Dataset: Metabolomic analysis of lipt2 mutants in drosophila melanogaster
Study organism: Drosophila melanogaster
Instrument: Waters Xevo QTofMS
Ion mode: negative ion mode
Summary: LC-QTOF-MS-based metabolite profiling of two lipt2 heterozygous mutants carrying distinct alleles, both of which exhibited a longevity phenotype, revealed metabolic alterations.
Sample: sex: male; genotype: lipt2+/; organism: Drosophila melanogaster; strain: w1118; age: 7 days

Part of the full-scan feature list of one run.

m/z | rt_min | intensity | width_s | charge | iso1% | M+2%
119.036 | 0.24 | 2.0e1 | 17 | - | - | -
187.009 | 0.32 | 1.5e2 | 4 | - | - | -
201.025 | 0.33 | 6.3e2 | 4 | 1 | 18 | 21
283.030 | 0.33 | 1.2e2 | 4 | - | - | -
141.016 | 0.35 | 9.6e2 | 5 | 1 | 5 | -
299.005 | 0.35 | 1.7e2 | 4 | 1 | 21 | -
494.960 | 0.35 | 8.6e1 | 3 | - | - | -
396.984 | 0.35 | 7.4e1 | 3 | - | - | -
381.011 | 0.35 | 5.7e1 | 4 | - | - | -
496.955 | 0.35 | 3.8e1 | 3 | - | - | -
592.929 | 0.35 | 2.2e1 | 2 | - | - | -
156.991 | 0.36 | 9.3e2 | 5 | - | - | -
127.002 | 0.36 | 1.4e2 | 6 | - | - | -
142.976 | 0.36 | 1.2e2 | 6 | 1 | 9 | -
238.994 | 0.36 | 9.4e1 | 4 | - | - | -
336.972 | 0.36 | 9.2e1 | 5 | - | - | -
321.000 | 0.36 | 7.3e1 | 4 | - | - | -
173.106 | 0.36 | 6.8e1 | 4 | - | - | -
418.977 | 0.36 | 5.8e1 | 3 | - | - | -
255.106 | 0.36 | 2.1e1 | 4 | - | - | -
352.951 | 0.37 | 6.9e1 | 4 | - | - | -
157.998 | 0.37 | 4.6e1 | 6 | - | - | -
223.020 | 0.37 | 4.4e1 | 5 | - | - | -
236.065 | 0.38 | 1.7e2 | 4 | - | - | -
372.003 | 0.38 | 2.9e1 | 3 | - | - | -
154.062 | 0.39 | 8.2e2 | 4 | 1 | 9 | -
152.083 | 0.39 | 6.4e2 | 3 | 1 | 3 | -
88.040 | 0.42 | 1.8e2 | 5 | - | - | -
286.985 | 0.42 | 3.4e1 | 4 | - | - | -
124.007 | 0.43 | 1.2e3 | 4 | - | - | -
145.062 | 0.43 | 4.6e2 | 5 | - | - | -
104.035 | 0.43 | 1.3e2 | 4 | - | - | -
325.127 | 0.43 | 1.2e2 | 4 | - | - | -
113.025 | 0.43 | 1.0e2 | 6 | - | - | -
126.005 | 0.43 | 7.1e1 | 4 | - | - | -
214.048 | 0.43 | 6.5e1 | 4 | - | - | -
127.050 | 0.43 | 4.4e1 | 4 | - | - | -
215.038 | 0.43 | 3.8e1 | 4 | - | - | -
311.111 | 0.43 | 1.8e1 | 5 | - | - | -
179.056 | 0.44 | 6.9e2 | 6 | 1 | 7 | -
89.025 | 0.44 | 1.6e2 | 6 | - | - | -
101.025 | 0.44 | 1.3e2 | 6 | - | - | -
71.013 | 0.44 | 1.1e2 | 6 | - | - | -
119.035 | 0.44 | 8.9e1 | 8 | - | - | -
161.045 | 0.44 | 8.3e1 | 6 | - | - | -
118.051 | 0.44 | 8.0e1 | 5 | - | - | -
239.078 | 0.44 | 7.2e1 | 8 | 1 | 15 | -
143.036 | 0.44 | 6.1e1 | 4 | - | - | -
181.069 | 0.44 | 6.0e1 | 5 | - | - | -
496.185 | 0.44 | 4.5e1 | 4 | - | - | -
151.060 | 0.44 | 4.0e1 | 6 | - | - | -
376.104 | 0.45 | 9.0e2 | 6 | 1 | 16 | -
466.127 | 0.45 | 6.6e2 | 4 | 1 | 21 | -
401.133 | 0.45 | 5.9e2 | 6 | 1 | 16 | -
487.181 | 0.45 | 1.7e2 | 5 | - | - | -
808.245 | 0.45 | 1.2e2 | 3 | - | - | -
430.160 | 0.45 | 1.2e2 | 4 | - | - | -
387.118 | 0.45 | 1.2e2 | 6 | - | - | -
164.039 | 0.45 | 8.9e1 | 6 | - | - | -
501.118 | 0.45 | 6.4e1 | 4 | - | - | -
506.159 | 0.45 | 6.2e1 | 6 | 1 | 22 | -
344.104 | 0.45 | 5.2e1 | 5 | - | - | -
718.224 | 0.46 | 4.0e2 | 3 | 1 | 25 | -
456.178 | 0.46 | 1.5e2 | 5 | 1 | 21 | -
341.111 | 0.46 | 1.3e2 | 5 | - | - | -
294.122 | 0.46 | 6.4e1 | 5 | - | - | -
753.221 | 0.46 | 3.1e1 | 5 | - | - | -
342.108 | 0.46 | 1.9e1 | 7 | - | - | -
114.056 | 0.47 | 4.8e2 | 6 | 1 | 7 | -
901.298 | 0.47 | 2.6e1 | 4 | - | - | -
684.200 | 0.47 | 1.8e1 | 4 | - | - | -
559.175 | 0.49 | 5.5e1 | 4 | - | - | -
584.202 | 0.49 | 4.6e1 | 6 | - | - | -
307.076 | 0.49 | 3.3e1 | 4 | - | - | -
482.132 | 0.50 | 1.3e2 | 4 | 1 | 17 | -
320.079 | 0.50 | 5.0e1 | 3 | - | - | -
665.213 | 0.50 | 4.9e1 | 4 | 1 | 25 | -
173.012 | 0.50 | 4.1e1 | 5 | - | - | -
226.996 | 0.50 | 3.7e1 | 4 | - | - | -
129.023 | 0.50 | 2.8e1 | 5 | - | - | -
297.121 | 0.50 | 2.7e1 | 6 | - | - | -
177.041 | 0.50 | 2.2e1 | 7 | - | - | -
242.082 | 0.51 | 1.9e2 | 8 | - | - | -
323.081 | 0.51 | 6.4e1 | 5 | - | - | -
140.012 | 0.52 | 3.2e2 | 8 | - | - | -
78.960 | 0.52 | 6.8e1 | 8 | - | - | -
116.071 | 0.52 | 5.0e1 | 3 | - | - | -
168.044 | 0.54 | 1.5e2 | 8 | - | - | -
228.062 | 0.56 | 4.9e1 | 7 | - | - | -
156.991 | 0.61 | 5.1e1 | 16 | - | - | -
127.001 | 0.64 | 3.6e1 | 13 | - | - | -
141.017 | 0.66 | 1.1e2 | 18 | - | - | -
142.977 | 0.66 | 1.9e1 | 8 | - | - | -
146.080 | 0.70 | 2.7e1 | 6 | - | - | -
180.066 | 0.71 | 2.0e2 | 6 | 1 | 15 | -
162.040 | 0.72 | 4.0e1 | 6 | - | - | -
202.988 | 0.73 | 2.5e1 | 12 | - | - | -
179.059 | 0.74 | 2.1e1 | 6 | - | - | -
96.971 | 0.79 | 2.2e1 | 5 | - | - | -
253.072 | 0.80 | 8.3e2 | 5 | 1 | 10 | -
507.151 | 0.80 | 2.4e2 | 4 | 1 | 13 | -
130.088 | 0.81 | 1.3e2 | 6 | - | - | -
217.001 | 0.81 | 5.0e1 | 6 | - | - | -
78.960 | 0.81 | 4.2e1 | 6 | - | - | -
275.055 | 0.81 | 3.7e1 | 4 | - | - | -
529.138 | 0.81 | 2.8e1 | 4 | - | - | -
102.056 | 0.86 | 6.5e1 | 6 | - | - | -
400.123 | 0.86 | 5.7e1 | 5 | - | - | -
146.046 | 0.87 | 1.8e3 | 6 | 1 | 8 | 2
128.036 | 0.87 | 2.2e2 | 6 | - | - | -
146.263 | 0.87 | 4.8e1 | 4 | - | - | -
315.079 | 0.87 | 3.7e1 | 5 | - | - | -
88.041 | 0.88 | 5.4e1 | 6 | - | - | -
132.030 | 0.89 | 8.8e2 | 6 | 1 | 6 | -
333.061 | 0.89 | 5.1e1 | 7 | - | - | -
115.004 | 0.89 | 3.7e1 | 4 | - | - | -
386.107 | 0.89 | 1.9e1 | 5 | - | - | -
317.041 | 0.89 | 1.8e1 | 3 | - | - | -
258.038 | 0.92 | 3.1e1 | 6 | - | - | -
127.000 | 0.96 | 2.4e1 | 4 | - | - | -
156.989 | 0.98 | 3.4e1 | 6 | 1 | 9 | -
202.991 | 0.98 | 2.0e1 | 5 | - | - | -
141.017 | 0.99 | 1.1e2 | 6 | 1 | 5 | -
236.079 | 1.01 | 3.6e1 | 8 | - | - | -
413.086 | 1.01 | 2.6e1 | 5 | - | - | -
391.111 | 1.02 | 5.5e2 | 4 | 1 | 11 | -
119.035 | 1.02 | 2.9e1 | 16 | - | - | -
159.029 | 1.02 | 2.6e1 | 5 | - | - | -
195.050 | 1.03 | 7.4e3 | 6 | - | - | -
293.027 | 1.03 | 3.5e2 | 3 | - | - | -
197.058 | 1.03 | 2.0e2 | 4 | - | - | -
292.924 | 1.03 | 1.3e2 | 4 | - | - | -
129.020 | 1.03 | 1.2e2 | 10 | - | - | -
177.040 | 1.03 | 5.9e1 | 6 | - | - | -
75.010 | 1.03 | 1.7e1 | 11 | - | - | -
96.969 | 1.06 | 8.9e2 | 8 | - | - | -
195.297 | 1.06 | 4.5e2 | 6 | - | - | -
196.057 | 1.06 | 4.0e2 | 8 | - | - | -
78.960 | 1.06 | 1.1e2 | 8 | - | - | -
132.948 | 1.07 | 1.2e2 | 6 | - | - | -
193.032 | 1.07 | 3.0e1 | 8 | - | - | -
139.025 | 1.07 | 2.2e1 | 4 | - | - | -
135.029 | 1.07 | 2.1e1 | 8 | - | - | -
167.021 | 1.08 | 2.6e2 | 3 | - | - | -
72.944 | 1.08 | 4.2e1 | 11 | - | - | -
253.074 | 1.08 | 1.8e1 | 8 | - | - | -
70.947 | 1.09 | 5.8e1 | 10 | - | - | -
134.943 | 1.09 | 3.3e1 | 7 | - | - | -
455.085 | 1.15 | 3.8e1 | 5 | - | - | -
259.023 | 1.16 | 2.5e2 | 11 | 1 | 11 | -
135.031 | 1.16 | 2.0e1 | 8 | - | - | -
191.021 | 1.17 | 9.6e1 | 7 | - | - | -
175.025 | 1.17 | 7.5e1 | 6 | - | - | -
193.035 | 1.17 | 2.6e1 | 5 | - | - | -
99.009 | 1.19 | 1.3e2 | 7 | - | - | -
112.989 | 1.19 | 4.3e1 | 8 | - | - | -
226.997 | 1.20 | 6.2e2 | 7 | 1 | 9 | 34
173.009 | 1.20 | 1.5e2 | 7 | 1 | 9 | -
208.987 | 1.20 | 6.2e1 | 6 | - | - | -
200.099 | 1.20 | 2.5e1 | 9 | - | - | -
111.008 | 1.22 | 3.9e1 | 7 | - | - | -
217.004 | 1.26 | 6.0e1 | 12 | - | - | -
445.059 | 1.26 | 5.2e1 | 4 | - | - | -
267.076 | 1.27 | 7.2e1 | 5 | - | - | -
116.895 | 1.28 | 2.2e1 | 4 | - | - | -
236.079 | 1.29 | 5.9e1 | 6 | - | - | -
78.921 | 1.29 | 5.3e1 | 5 | - | - | -
80.919 | 1.29 | 5.1e1 | 5 | - | - | -
119.033 | 1.29 | 2.3e1 | 18 | - | - | -
158.849 | 1.29 | 2.2e1 | 4 | - | - | -
171.007 | 1.30 | 7.1e2 | 5 | - | - | -
193.035 | 1.30 | 1.2e2 | 5 | - | - | -
78.959 | 1.30 | 3.8e1 | 6 | - | - | -
103.004 | 1.30 | 2.7e1 | 4 | - | - | -
156.991 | 1.35 | 3.7e1 | 4 | - | - | -
152.996 | 1.35 | 3.0e1 | 4 | - | - | -
202.990 | 1.38 | 2.9e1 | 27 | - | - | -
89.024 | 1.42 | 4.2e2 | 6 | - | - | -
90.031 | 1.43 | 2.8e1 | 5 | - | - | -
300.042 | 1.43 | 1.7e1 | 8 | - | - | -
156.995 | 1.44 | 5.0e1 | 7 | - | - | -
127.000 | 1.47 | 3.4e1 | 21 | - | - | -
184.000 | 1.47 | 2.7e1 | 7 | - | - | -
179.053 | 1.47 | 1.9e1 | 6 | - | - | -
179.057 | 1.49 | 2.2e1 | 7 | - | - | -
184.004 | 1.49 | 2.0e1 | 6 | - | - | -
259.021 | 1.55 | 2.6e1 | 7 | - | - | -
259.025 | 1.57 | 3.2e1 | 6 | - | - | -
174.099 | 1.58 | 5.7e2 | 5 | - | - | -
118.919 | 1.58 | 5.8e1 | 7 | - | - | -
173.099 | 1.58 | 4.7e1 | 6 | - | - | -
164.072 | 1.59 | 7.8e1 | 5 | - | - | -
168.992 | 1.62 | 3.4e1 | 7 | - | - | -
231.031 | 1.63 | 1.7e1 | 3 | - | - | -
217.004 | 1.77 | 7.2e1 | 30 | - | - | -
128.034 | 1.80 | 7.5e1 | 5 | - | - | -
202.991 | 1.83 | 2.7e1 | 5 | - | - | -
127.002 | 1.84 | 4.6e1 | 21 | - | - | -
202.985 | 2.02 | 2.7e1 | 10 | - | - | -
142.975 | 2.02 | 1.7e1 | 13 | - | - | -
